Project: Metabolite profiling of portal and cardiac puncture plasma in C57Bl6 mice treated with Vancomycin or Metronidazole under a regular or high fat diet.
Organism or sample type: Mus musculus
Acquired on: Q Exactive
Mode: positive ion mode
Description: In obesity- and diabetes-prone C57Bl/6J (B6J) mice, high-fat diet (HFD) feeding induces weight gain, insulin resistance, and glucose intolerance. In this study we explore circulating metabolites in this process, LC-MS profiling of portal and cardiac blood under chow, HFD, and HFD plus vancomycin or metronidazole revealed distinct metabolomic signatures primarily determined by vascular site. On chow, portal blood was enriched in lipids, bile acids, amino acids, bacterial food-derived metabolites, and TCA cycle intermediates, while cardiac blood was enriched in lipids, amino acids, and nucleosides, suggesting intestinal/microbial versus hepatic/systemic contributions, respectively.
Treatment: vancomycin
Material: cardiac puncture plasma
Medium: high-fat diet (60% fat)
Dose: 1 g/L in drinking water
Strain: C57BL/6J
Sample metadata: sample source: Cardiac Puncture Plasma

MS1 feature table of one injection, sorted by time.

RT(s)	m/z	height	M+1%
140	276.178	8.7e5	15
140	424.360	5.2e5	32
140	370.059	5.0e5	-
140	182.019	4.0e5	-
141	189.063	4.4e5	-
141	159.101	1.9e5	-
141	178.093	1.7e5	-
141	128.045	8.1e5	-
141	139.075	7.0e5	-
141	249.031	6.8e5	12
141	196.104	2.0e5	-
141	130.122	1.8e5	-
141	186.148	4.1e5	-
141	171.050	3.5e5	-
141	244.225	3.3e5	-
141	276.128	2.8e5	-
141	191.106	3.6e5	-
141	102.091	2.6e5	-
141	252.158	2.3e5	-
142	342.064	1.7e6	13
142	369.349	6.9e5	34
142	198.148	5.5e5	22
142	149.026	5.2e5	-
142	325.037	2.0e5	-
142	497.057	1.8e5	-
142	203.076	1.3e6	8
142	216.158	6.5e5	-
142	242.173	4.2e5	16
142	302.230	2.8e5	21
143	361.137	1.4e6	22
143	242.210	8.2e5	-
143	160.071	2.1e5	-
143	502.371	1.7e5	36
143	174.050	1.2e6	-
143	394.219	7.1e5	24
143	212.091	2.7e5	-
144	217.055	1.3e6	7
144	135.101	8.1e5	-
145	288.215	4.4e5	-
145	172.132	2.0e6	9
145	171.148	6.5e5	12
145	144.981	3.8e5	-
145	184.132	3.7e5	10
145	146.980	2.0e5	-
145	228.158	2.3e5	19
146	219.021	4.6e5	-
146	286.210	3.0e5	-
146	202.143	3.7e5	-
147	190.085	1.9e5	-
147	181.052	1.7e5	-
148	683.127	1.7e5	-
148	132.101	2.3e6	-
148	223.987	3.3e5	-
148	185.116	2.0e5	-
148	217.198	1.9e5	-
149	258.095	2.2e5	-
149	332.252	4.3e5	-
149	682.121	2.1e5	-
150	269.184	3.4e5	-
150	372.125	3.2e5	-
150	272.184	3.0e5	-
150	200.091	1.9e5	-
150	216.194	1.5e6	-
150	170.117	1.3e6	10
150	274.199	4.7e5	-
150	158.117	2.0e5	-
151	463.853	2.5e5	-
151	461.855	2.5e5	-
151	86.096	4.2e5	-
151	144.981	3.3e5	-
151	146.979	1.9e5	-
152	295.046	2.3e5	-
152	319.126	1.7e5	-
152	188.127	6.2e5	-
152	114.029	5.0e5	-
152	157.035	2.7e5	-
152	235.168	2.2e5	-
153	171.075	4.8e5	8
154	251.184	6.9e5	-
154	338.047	5.2e5	-
154	363.214	2.9e5	-
154	128.106	2.7e5	-
155	151.005	8.1e5	-
155	250.986	3.5e5	-
155	156.101	1.0e6	-
156	247.053	7.5e5	-
156	177.090	5.7e5	13
156	223.025	6.0e5	7
156	349.235	3.3e5	-
156	288.079	1.8e5	-
157	179.127	3.6e5	-
158	210.169	2.0e5	-
159	336.050	2.8e5	-
160	193.142	1.3e6	10
160	200.127	3.9e5	-
160	784.658	2.0e5	-
162	221.091	5.8e5	15
162	144.981	3.1e5	-
162	117.090	2.3e5	-
162	146.979	1.9e5	-
162	219.075	2.1e6	-
163	236.101	2.5e5	-
163	220.078	2.3e5	-
163	264.132	2.0e5	-
163	194.080	2.1e5	-
164	260.076	2.8e5	-
164	177.042	1.7e5	-
166	273.096	3.6e5	-
166	259.187	3.4e5	-
166	342.042	1.9e5	-
167	234.086	1.1e6	12
167	174.111	8.6e5	-
167	186.111	2.6e5	13
167	232.117	2.0e5	-
168	233.090	4.8e5	-
168	74.060	4.5e5	-
168	128.053	2.9e5	-
169	175.053	2.0e5	-
169	146.979	1.9e5	-
171	249.081	6.7e5	-
171	263.104	6.2e5	14
171	340.045	4.3e5	-
171	446.051	3.5e5	-
171	229.096	2.6e5	-
171	292.163	2.4e5	-
171	131.044	1.9e5	-
171	130.064	1.9e5	-
171	181.052	6.0e5	9
171	700.566	3.3e5	46
171	201.101	3.1e5	-
171	717.054	2.8e5	-
171	157.023	2.0e5	-
171	711.063	4.7e5	-
171	237.168	2.4e5	21
172	294.138	7.1e5	-
172	243.096	5.0e5	-
172	165.111	4.6e5	10
172	205.096	2.3e5	-
173	266.057	2.8e5	-
174	158.080	5.0e5	-
175	713.060	5.7e5	-
175	172.096	2.6e5	-
175	285.045	2.0e5	-
175	715.058	4.5e5	-
175	499.054	2.1e5	-
175	160.096	4.5e5	-
176	137.070	2.2e5	-
177	117.054	4.8e5	-
178	709.066	2.4e5	-
178	99.043	3.0e5	-
179	179.127	3.7e5	-
179	444.054	2.9e5	-
180	221.120	4.1e5	-
180	115.038	2.5e5	-
180	130.060	3.2e5	-
180	337.173	3.0e5	-
180	81.033	2.7e5	-
180	448.048	2.2e5	-
181	299.267	1.8e5	-
182	144.981	2.8e5	-
182	131.533	2.1e5	-
182	501.051	1.7e5	-
182	131.117	5.4e5	-
183	156.065	2.0e5	-
183	111.055	4.8e5	-
184	91.021	1.8e5	-
184	97.039	2.7e5	-
185	128.045	6.0e5	-
185	76.272	4.4e5	-
185	348.124	3.2e5	-
185	86.096	3.2e5	-
185	76.271	2.6e5	-
185	111.055	7.5e5	-
185	160.132	1.8e5	-
185	154.060	2.1e5	-
185	171.050	3.6e5	-
186	114.037	7.5e5	-
186	347.121	1.5e6	-
186	143.044	2.5e5	-
186	208.096	2.9e5	14
186	160.071	1.7e5	-
186	111.055	1.1e6	-
187	114.037	7.8e5	-
187	203.076	7.6e5	-
187	212.163	7.4e5	-
187	133.049	4.4e5	8
187	131.117	6.3e5	8
187	76.272	4.2e5	-
188	480.275	1.7e5	-
190	131.117	6.1e5	-
190	76.272	4.5e5	-
190	287.214	4.1e5	11
190	76.271	3.1e5	-
190	97.039	2.1e5	-
191	269.184	1.5e6	-
191	251.101	1.1e6	-
191	131.117	6.5e5	-
191	114.037	6.0e5	-
191	76.384	1.9e5	-
191	194.047	2.9e5	-
191	79.021	3.5e5	-
191	86.096	3.2e5	-
191	144.065	2.7e5	-
192	74.096	5.8e5	7
192	331.268	2.4e5	-
192	270.187	2.1e5	-
192	76.384	1.8e5	-
193	74.096	5.4e5	-
194	291.168	1.4e6	17
194	76.272	5.7e5	-
194	708.445	3.6e5	40
194	76.384	2.1e5	-
194	111.055	6.1e5	-
194	668.453	3.5e5	-
194	223.153	4.6e5	12
196	685.168	1.0e6	41
196	124.086	7.5e5	-
196	731.521	4.3e5	42
197	86.060	4.0e5	-
197	146.080	1.3e6	-
197	74.350	2.0e5	-
198	128.070	1.8e5	-
199	74.351	4.2e5	-
200	632.166	2.7e6	44
200	618.177	1.5e6	13
200	657.198	5.9e5	-
200	654.147	4.9e5	-
200	619.158	3.7e5	-
200	648.161	2.4e5	-
201	614.176	1.1e6	40
201	667.179	8.4e5	34
201	665.164	5.4e5	31
201	144.981	3.9e5	-
201	146.979	2.6e5	-
201	658.201	2.3e5	26
201	630.171	1.9e5	-
201	652.148	2.1e6	36
201	634.173	2.7e5	-
201	686.136	2.1e5	37
201	682.120	1.8e5	-
201	74.463	1.7e5	-
201	700.132	6.7e5	-
201	684.137	6.1e5	-
201	114.091	6.1e5	-
201	611.245	4.9e5	35
201	654.126	4.7e5	40
201	651.138	3.2e5	-
201	649.169	3.0e5	35
201	74.350	2.7e5	-
201	702.129	2.2e5	-
202	199.143	6.2e5	-
202	655.151	2.1e5	-
202	678.170	1.9e5	42
203	114.091	6.6e5	10
203	701.136	2.9e5	-
203	685.140	2.6e5	-
204	86.059	4.1e5	-
204	687.166	3.8e5	-
204	656.125	1.9e5	-
204	668.142	1.8e6	32
204	774.213	7.4e5	-
204	631.157	5.3e5	-
204	74.351	4.6e5	-
204	74.463	1.7e5	-
205	165.111	3.7e5	-
205	775.216	3.2e5	29
206	86.059	4.1e5	-
206	114.091	8.5e5	-
207	674.129	2.3e5	-
207	666.126	4.6e5	-
207	667.135	1.9e6	-
207	669.131	4.5e5	-
207	697.205	3.5e5	-
207	74.060	2.2e5	-
209	114.091	7.6e5	-
209	703.134	5.2e5	42
209	86.059	3.9e5	-
209	702.103	1.8e5	42
210	650.131	3.7e5	-
210	686.108	1.7e5	31
210	208.063	3.1e5	-
212	114.054	2.4e5	-
214	132.065	2.0e5	-
214	211.188	9.5e5	-
215	299.977	1.9e5	-
216	146.117	1.8e5	-
216	157.071	1.9e5	-
216	188.065	1.3e6	-
216	160.047	1.7e5	-
217	116.045	2.7e6	3
217	231.071	2.1e6	8
217	181.032	6.5e5	-
217	156.039	3.9e5	-
217	121.067	2.2e5	-
218	199.045	3.8e5	-
218	211.070	2.4e5	-
218	131.056	2.9e5	-
219	123.050	2.1e5	-
220	74.096	5.6e5	-
220	137.045	5.2e5	-
220	251.076	5.7e5	14
221	176.037	7.7e5	-
222	218.137	5.1e5	-
222	216.122	3.0e5	-
222	240.034	7.6e5	-
222	123.050	3.4e5	-
222	134.026	2.5e5	-
222	144.981	4.6e5	-
222	726.141	3.5e5	-
222	146.979	3.0e5	-
223	124.052	3.5e5	-
224	247.091	1.2e6	-
224	330.134	2.9e5	-
224	226.142	2.5e5	-
224	306.135	2.1e5	-
224	529.356	2.1e5	28
224	147.076	1.4e6	6
224	115.050	7.4e5	-
224	275.104	2.5e5	-
224	250.986	3.9e5	-
224	129.065	1.3e6	-
224	210.113	7.8e5	7
224	158.080	3.0e5	-
224	312.124	2.5e5	19
225	130.049	2.6e6	6
225	185.127	4.0e5	-
225	209.117	2.1e5	-
225	193.087	5.1e5	-
227	313.089	2.3e5	-
227	314.085	4.2e5	-
227	199.107	2.7e5	-
228	154.037	1.8e5	-
228	230.087	1.7e5	-
228	209.137	6.1e5	-
229	154.043	6.1e5	-
229	132.065	2.8e5	-
229	162.075	2.7e5	-
229	168.122	8.6e5	-
229	248.111	2.8e5	-
229	90.054	1.7e5	-
230	74.096	6.2e5	-
230	194.066	1.7e5	-
230	173.077	1.8e5	-
231	241.091	3.0e5	11
234	230.101	6.4e5	-
234	212.090	2.2e5	-
235	175.086	7.7e5	11
236	89.059	2.6e5	-
237	86.059	3.8e5	-
238	498.285	1.1e6	-
238	738.527	2.0e5	50
239	480.275	1.1e6	30
239	499.289	3.6e5	-
240	139.049	1.4e6	7
240	146.059	7.6e5	-
240	755.553	4.7e5	48
242	267.178	3.3e5	-
243	121.039	6.1e5	-
243	136.061	3.5e5	-
243	664.191	1.8e5	-
244	717.194	2.0e5	-
244	251.089	2.0e5	-
245	146.055	3.2e5	-
245	104.045	2.5e5	-
245	133.052	2.4e5	-
245	107.052	2.1e5	-
245	214.179	4.7e5	-
245	189.061	4.3e5	-
245	202.106	1.9e5	-
245	133.054	4.3e5	-
246	670.178	4.8e5	-
246	115.045	4.5e5	-
246	132.076	2.2e5	-
246	194.047	5.2e5	-
246	219.075	3.1e5	-
246	147.050	2.3e5	-
246	654.125	2.0e5	35
246	342.246	1.8e5	-
246	616.171	1.3e6	50
247	190.106	6.7e5	-
247	116.046	5.5e5	-
247	671.173	3.6e5	46
247	128.106	2.5e5	-
247	183.075	1.9e5	-
247	188.073	1.1e6	-
247	128.045	4.4e5	-
247	231.071	3.4e5	-
247	715.117	1.8e5	-
247	123.080	1.8e5	-
247	697.205	3.8e5	-
247	228.194	2.2e5	-
247	172.096	2.0e5	-
247	719.156	1.8e5	-
247	669.175	1.3e6	-
247	134.057	1.1e6	-
247	73.039	6.4e5	-
247	116.046	5.8e5	-
247	72.044	3.9e5	-
247	679.120	2.5e5	47
247	162.075	2.4e5	-
